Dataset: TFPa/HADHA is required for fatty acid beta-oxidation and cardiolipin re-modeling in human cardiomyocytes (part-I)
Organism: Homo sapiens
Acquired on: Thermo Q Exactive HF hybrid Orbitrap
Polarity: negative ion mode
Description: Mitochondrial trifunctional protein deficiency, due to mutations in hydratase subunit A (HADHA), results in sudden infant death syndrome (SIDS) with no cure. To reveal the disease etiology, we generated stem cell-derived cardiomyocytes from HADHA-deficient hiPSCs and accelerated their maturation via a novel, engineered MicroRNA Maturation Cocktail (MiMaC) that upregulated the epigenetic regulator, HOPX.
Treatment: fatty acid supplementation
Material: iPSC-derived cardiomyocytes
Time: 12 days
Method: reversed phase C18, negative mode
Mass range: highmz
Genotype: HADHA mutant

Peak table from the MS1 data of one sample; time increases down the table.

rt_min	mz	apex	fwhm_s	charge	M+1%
5.94	1373.0817	4.6e4	3	1	101
5.94	1621.1573	3.9e4	2	1	65
5.94	1280.0792	3.4e4	2	1	17
5.94	1399.8663	3.3e4	3	1	78
5.94	1446.1269	2.6e4	3	1	64
5.94	1632.2082	1.8e5	2	1	97
5.94	1658.2288	1.2e5	2	1	116
5.94	1618.2003	7.4e4	2	1	92
5.94	1636.1959	3.0e4	2	-	-
5.95	1684.2485	3.5e4	4	1	110
5.96	1462.1187	1.9e5	3	1	94
5.96	1593.2391	3.2e4	3	-	-
5.96	1620.2034	3.1e4	2	-	-
5.96	1637.1778	2.4e4	2	-	-
5.97	1592.2291	4.5e4	4	-	-
5.97	1591.2352	2.6e4	2	-	-
5.97	1664.1841	1.0e5	8	1	96
5.97	1650.1861	8.9e4	3	1	101
5.97	1551.1388	6.5e4	4	-	-
5.97	1587.1929	5.0e4	5	-	-
5.97	1602.1735	4.1e4	5	-	-
5.97	1528.1306	3.3e4	1	-	-
5.97	1686.2515	2.2e4	5	-	-
5.98	1497.9041	4.5e4	4	1	94
5.98	1378.1233	4.5e4	2	1	79
5.98	1667.1892	2.8e4	10	1	44
5.98	1629.1893	2.2e4	1	-	-
5.99	1617.2459	1.6e5	2	1	94
5.99	1690.2184	9.0e4	3	1	95
5.99	1550.1381	9.0e4	9	-	-
5.99	1526.1518	8.5e4	3	-	-
5.99	1265.8449	8.5e4	4	1	71
5.99	1676.2034	8.3e4	3	1	105
5.99	1616.2201	7.5e4	2	-	-
5.99	1561.2051	7.3e4	3	1	96
5.99	1354.1234	6.4e4	2	1	73
5.99	1603.1792	3.9e4	5	1	106
5.99	1528.1581	3.8e4	2	-	-
5.99	1600.1438	3.3e4	5	-	-
5.99	1380.1343	2.9e4	3	1	71
5.99	1493.1254	2.7e4	4	-	-
5.99	1555.1559	2.3e4	1	-	-
5.99	1471.8882	2.3e4	4	1	89
5.99	1713.2716	2.2e4	3	1	110
6.00	1563.2219	6.3e4	3	-	-
6.00	1518.1740	3.3e4	4	-	-
6.01	1643.2583	1.7e5	3	1	88
6.01	1552.1641	9.1e4	6	-	-
6.01	1642.2391	7.8e4	3	-	-
6.01	1576.1492	6.5e4	8	1	72
6.01	1422.1511	4.5e4	3	1	81
6.01	1628.1962	4.4e4	6	1	101
6.02	1613.1356	2.4e4	5	-	-
6.03	1553.1814	1.1e5	6	1	72
6.04	1717.2376	8.2e4	6	-	-
6.04	1703.2229	6.4e4	6	-	-
6.04	1416.0963	2.3e4	4	-	-
6.04	1534.1181	6.2e4	4	1	87
6.04	1666.1926	5.7e4	10	-	-
6.05	1549.1374	1.5e5	7	-	-
6.05	1568.1401	7.9e4	3	-	-
6.05	1718.2394	5.0e4	6	-	-
6.05	1381.9572	2.8e4	4	-	-
6.05	1415.0940	2.7e4	4	-	-
6.05	1504.1609	2.5e4	3	-	-
6.05	1510.1191	3.4e4	3	1	97
6.06	1502.1552	4.9e4	4	1	95
6.06	1719.2322	2.2e4	7	-	-
6.06	1716.2366	7.9e4	6	-	-
6.06	1617.1578	2.6e4	3	1	60
6.06	1382.9584	2.4e4	4	1	60
6.06	1379.9904	2.2e4	18	-	-
6.07	1646.2348	1.8e5	4	1	107
6.07	1702.2186	6.7e4	6	-	-
6.07	1484.1066	5.1e4	5	-	-
6.07	1625.1447	4.0e4	5	1	84
6.07	1352.8499	3.1e4	4	1	52
6.07	1408.9783	2.3e4	5	-	-
6.07	1561.0994	4.4e4	4	-	-
6.07	1704.2247	4.0e4	6	-	-
6.07	1586.1048	3.2e4	4	1	148
6.07	1487.1270	2.6e4	4	-	-
6.08	1638.1624	7.6e4	5	1	155
6.09	1560.0939	3.9e4	2	-	-
6.09	1673.2569	3.1e4	4	1	66
6.09	1705.2225	2.1e4	6	-	-
6.09	1509.1626	1.3e5	3	-	-
6.09	1686.2607	6.9e4	3	-	-
6.09	1517.1448	4.8e4	1	-	-
6.09	1351.8452	4.5e4	4	-	-
6.09	1485.1072	4.1e4	5	-	-
6.09	1688.2720	3.4e4	3	-	-
6.09	1728.2370	3.0e4	3	1	96
6.09	1742.2569	2.4e4	3	1	91
6.11	1592.1942	1.4e5	4	-	-
6.11	1588.1419	9.1e4	2	1	100
6.11	1572.1354	8.8e4	4	1	104
6.11	1510.0754	8.3e4	2	1	91
6.11	1614.1670	8.1e4	3	1	92
6.11	1446.0909	7.1e4	2	1	86
6.11	1480.1251	6.8e4	3	1	87
6.11	1210.8053	6.8e4	3	1	66
6.11	1687.2665	6.2e4	3	-	-
6.11	1470.0899	6.0e4	4	1	119
6.11	1537.1008	5.5e4	4	-	-
6.11	1277.8455	4.6e4	4	1	76
6.11	1633.2042	3.9e4	5	-	-
6.11	1601.1603	3.5e4	3	-	-
6.11	1670.2683	3.2e4	5	1	76
6.11	1568.1015	2.5e4	1	1	138
6.11	1434.0905	2.4e4	4	1	108
6.11	1658.2296	2.8e4	3	1	124
6.11	1603.1743	2.5e4	3	-	-
6.12	1602.1680	3.0e4	3	-	-
6.12	1517.1771	1.2e5	2	1	37
6.12	1554.1219	1.1e5	3	1	78
6.12	1460.0673	1.1e5	2	1	90
6.12	1518.0856	8.6e4	2	1	94
6.12	1334.0977	6.7e4	5	1	93
6.12	1529.2042	6.2e4	4	-	-
6.12	1360.1136	6.1e4	6	-	-
6.12	1536.0924	5.1e4	6	-	-
6.12	1622.1693	4.2e4	3	1	95
6.12	1482.1302	3.7e4	3	-	-
6.12	1641.1761	3.5e4	8	-	-
6.12	1562.1113	3.5e4	6	-	-
6.12	1239.7804	3.0e4	3	1	86
6.12	1292.0869	2.8e4	3	1	106
6.12	1570.1053	2.4e4	4	1	110
6.12	1478.1051	2.3e4	3	-	-
6.12	1616.1857	7.0e4	5	-	-
6.12	1632.2029	3.4e4	4	-	-
6.12	1642.2064	2.6e4	3	-	-
6.12	1596.1422	2.4e4	3	-	-
6.12	1479.1781	2.4e4	2	-	-
6.13	1486.0824	1.3e5	2	1	90
6.13	1495.0867	1.2e5	2	-	-
6.13	1552.0968	5.2e4	2	1	107
6.13	1625.1844	4.3e4	3	-	-
6.14	1542.1800	1.9e5	8	1	68
6.14	1550.1908	9.6e4	2	1	104
6.14	1544.0953	7.6e4	3	1	104
6.14	1648.1862	4.5e4	2	1	85
6.14	1481.1118	4.0e4	1	-	-
6.15	1528.1090	1.9e5	6	1	97
6.15	1598.1705	5.6e4	4	1	107
6.15	1504.1087	5.5e4	8	1	87
6.15	1617.1883	4.0e4	10	1	43
6.16	1502.1317	1.8e5	3	-	-
6.16	1563.2253	9.7e4	4	1	104
6.16	1574.1876	7.8e4	3	1	102
6.16	1557.2291	7.8e4	5	-	-
6.16	1561.1951	7.0e4	5	-	-
6.16	1468.1145	7.0e4	4	1	85
6.16	1361.1157	5.3e4	5	1	50
6.16	1513.1962	5.2e4	4	-	-
6.16	1317.0896	4.1e4	4	-	-
6.16	1588.0753	3.8e4	2	1	104
6.16	1597.0922	3.6e4	5	-	-
6.16	1581.2303	3.1e4	5	-	-
6.16	1282.0954	2.7e4	3	-	-
6.16	1603.1042	2.4e4	2	1	92
6.16	1539.2170	2.3e4	4	-	-
6.17	1280.0875	5.7e4	4	1	92
6.17	1596.0863	4.6e4	5	-	-
6.17	1460.1065	1.1e5	4	1	66
6.17	1505.2047	8.0e4	4	-	-
6.17	1577.2118	6.1e4	4	1	57
6.17	1400.0986	5.6e4	5	1	64
6.17	1570.2056	5.0e4	3	1	20
6.17	1499.3503	4.6e4	4	-	-
6.17	1498.9011	4.1e4	4	-	-
6.17	1316.0879	4.0e4	5	-	-
6.17	1490.3393	3.8e4	4	-	-
6.17	1311.2846	3.5e4	3	-	-
6.17	1419.0393	2.9e4	3	1	76
6.17	1477.0698	2.3e4	4	-	-
6.17	1487.1143	2.2e4	3	-	-
6.18	1243.8673	3.0e4	3	-	-
6.18	1531.2186	2.9e4	2	-	-
6.18	1302.1084	9.4e4	3	1	94
6.18	1348.1157	3.1e4	3	1	78
6.18	1310.9114	2.5e4	2	-	-
6.18	1358.9542	2.4e4	4	-	-
6.18	1602.1038	2.3e4	2	-	-
6.19	1528.2074	7.6e4	3	-	-
6.19	1537.2115	3.7e4	6	1	69
6.20	1535.2066	1.9e5	4	-	-
6.20	1294.1030	1.7e5	3	1	78
6.20	1399.0923	5.7e4	5	-	-
6.20	1536.1143	4.9e4	5	1	85
6.20	1386.1307	3.7e4	3	1	96
6.20	1491.3419	3.7e4	4	-	-
6.20	1588.0902	3.6e4	3	-	-
6.20	1244.8744	2.6e4	3	-	-
6.20	1486.1135	2.3e4	3	-	-
6.20	1268.8969	2.2e4	3	1	36
6.21	1391.0907	7.4e4	4	1	90
6.21	1314.8537	2.5e4	3	-	-
6.21	1329.1250	2.1e4	2	-	-
